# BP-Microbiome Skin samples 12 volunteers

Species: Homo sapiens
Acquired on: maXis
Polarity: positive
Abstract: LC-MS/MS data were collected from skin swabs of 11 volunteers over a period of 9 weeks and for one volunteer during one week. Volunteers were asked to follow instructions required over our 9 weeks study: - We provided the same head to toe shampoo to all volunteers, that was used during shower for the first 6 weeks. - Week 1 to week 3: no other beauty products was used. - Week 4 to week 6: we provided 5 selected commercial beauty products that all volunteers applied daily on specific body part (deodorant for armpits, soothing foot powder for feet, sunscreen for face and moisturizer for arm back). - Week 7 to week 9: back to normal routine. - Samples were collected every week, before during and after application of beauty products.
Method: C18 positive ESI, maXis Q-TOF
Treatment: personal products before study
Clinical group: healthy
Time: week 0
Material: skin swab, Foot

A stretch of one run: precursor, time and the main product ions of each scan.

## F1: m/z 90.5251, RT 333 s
strong (>30%): 79.0190 88.0225 88.9708
medium (5-30%): 88.0394

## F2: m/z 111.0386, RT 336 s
strong (>30%): 88.0221 96.0096 97.0323 99.0112 111.0415
medium (5-30%): 79.0362 87.8960 106.9818

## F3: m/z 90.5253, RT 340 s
strong (>30%): 79.0188 88.0214 90.5264
medium (5-30%): 81.5226 88.4765

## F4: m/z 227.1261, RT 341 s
strong (>30%): 97.0655 99.0794 117.9776 125.1350 144.0675 151.0335 168.0851 173.9445 203.1376 204.9720 211.1223 220.1891 222.1373

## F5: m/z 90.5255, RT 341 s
strong (>30%): 79.0189 88.0237 88.5251

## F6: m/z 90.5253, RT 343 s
strong (>30%): 78.5069 79.0188 88.0078 88.0227
medium (5-30%): 79.1547 88.1347

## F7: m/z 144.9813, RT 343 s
strong (>30%): 121.9658 131.9607 144.9799
medium (5-30%): 83.0844 84.9649 91.0018 103.9584 108.9877 126.0418 127.0862 127.8965

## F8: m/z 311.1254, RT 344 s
strong (>30%): 142.9408 222.1198 247.0878 311.1241
medium (5-30%): 131.0792 143.8148 150.8749 165.0680 167.0662 167.1022 175.0712 208.1034 226.1375 230.0766 236.0520 237.1038 269.0052 275.1994 277.2148 284.9568 294.2495 304.1419

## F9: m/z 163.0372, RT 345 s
strong (>30%): 163.0369
medium (5-30%): 84.9633 143.9913

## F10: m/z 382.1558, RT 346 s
strong (>30%): 109.0977 132.9957 135.1155 136.9216 173.1512 180.0991 211.8886 231.1603 234.1105 237.0610 265.1328 296.7955 310.1656 333.1981 341.1222 341.1422 359.1394 360.3008 365.2874 376.9058 380.3213 382.1602

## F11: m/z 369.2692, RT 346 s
strong (>30%): 116.0702 127.1086 139.0208 139.0770 139.1075 163.1073 170.0834 194.8600 222.1138 247.0784 254.9965 259.2359 268.2573 309.1302 311.1267 311.1642 313.1310 324.3385 325.2091 329.1428 331.2126 367.2849

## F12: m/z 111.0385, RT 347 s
strong (>30%): 88.0060 88.0190 97.0281 99.0115 100.0078 100.0316
medium (5-30%): 88.1123

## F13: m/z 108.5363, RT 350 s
strong (>30%): 88.0246 91.9449 95.9349 96.0099 98.0158

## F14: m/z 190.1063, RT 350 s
strong (>30%): 87.0426 97.1028 126.1534 130.0855 136.9658 137.0472 144.9806 162.0098 167.9668 172.0960 172.9740 190.1040
medium (5-30%): 112.9623

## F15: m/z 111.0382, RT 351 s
strong (>30%): 79.0150 88.0209 97.0069 97.0315 100.0100 100.0336 101.0442
medium (5-30%): 87.0018

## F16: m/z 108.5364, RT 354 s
strong (>30%): 82.9921 87.0055 88.0247 90.9450 95.0084 97.0265 98.0159 106.0341
medium (5-30%): 87.0501 96.0031

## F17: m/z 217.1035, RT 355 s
strong (>30%): 95.0840 101.0602 124.1165 149.0103 158.0757 163.0362 175.2239 177.9660

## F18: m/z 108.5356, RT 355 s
strong (>30%): 98.0158 106.0299
medium (5-30%): 99.0063

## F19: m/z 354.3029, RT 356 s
strong (>30%): 82.9449 102.0566 108.0847 121.0965 123.1218 181.1223 213.0359 213.1375 223.1341 225.0803 227.1249 263.2295 270.1311 294.2759 325.1336 342.2358 344.1803 345.6903
medium (5-30%): 263.2069 294.1266 329.2256 335.1967

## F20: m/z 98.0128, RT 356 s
strong (>30%): 87.0036

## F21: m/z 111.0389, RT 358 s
strong (>30%): 79.0202 88.0208 91.0264 96.0127 97.0287 106.0216 107.0146 109.0229

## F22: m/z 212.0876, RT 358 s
strong (>30%): 95.0839 97.1027 97.9889 112.8798 120.9345 130.0860 133.9725 171.9810 189.9653 195.0957 195.1207 196.0409 212.0837
medium (5-30%): 78.1110

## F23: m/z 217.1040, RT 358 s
strong (>30%): 97.0635 129.1268 217.1033
medium (5-30%): 119.0835 159.0903 172.0932 180.9456 194.9485 194.9818 195.0596 200.1256

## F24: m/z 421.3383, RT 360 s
strong (>30%): 146.9909 234.9233 267.2182 296.3025 318.2692 332.1358 363.3353 364.3315 379.8097 382.8765 407.2085 419.1528 421.3347
medium (5-30%): 244.0256 297.3094 311.1923 319.2747 333.1255 344.1178 359.2073 375.2249 408.1236

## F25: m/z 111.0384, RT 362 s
strong (>30%): 79.0238 87.0036 88.0283 96.0119 97.0277 99.0166 100.0090 111.0372
medium (5-30%): 101.0601

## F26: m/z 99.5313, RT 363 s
strong (>30%): 82.0152 88.0223 97.0296 98.0080

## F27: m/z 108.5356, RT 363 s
strong (>30%): 98.5100
medium (5-30%): 86.5074 88.5083 98.0178 98.2699 100.5093

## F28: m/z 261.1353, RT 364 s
strong (>30%): 144.0032 162.0098 180.0111 184.0907 184.8872 196.9439 199.1316 203.0386 203.1009 209.0622 225.1490 242.1535 244.9208 244.9985

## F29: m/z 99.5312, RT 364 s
strong (>30%): 79.0168 87.0034 88.0209 91.0227 97.0282
medium (5-30%): 96.0089 97.0049 98.0099

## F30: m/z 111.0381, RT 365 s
strong (>30%): 79.0168 87.0055 88.0220 96.0109 97.0088 98.9628 99.0123 99.9461 100.0117 106.0156 111.0415
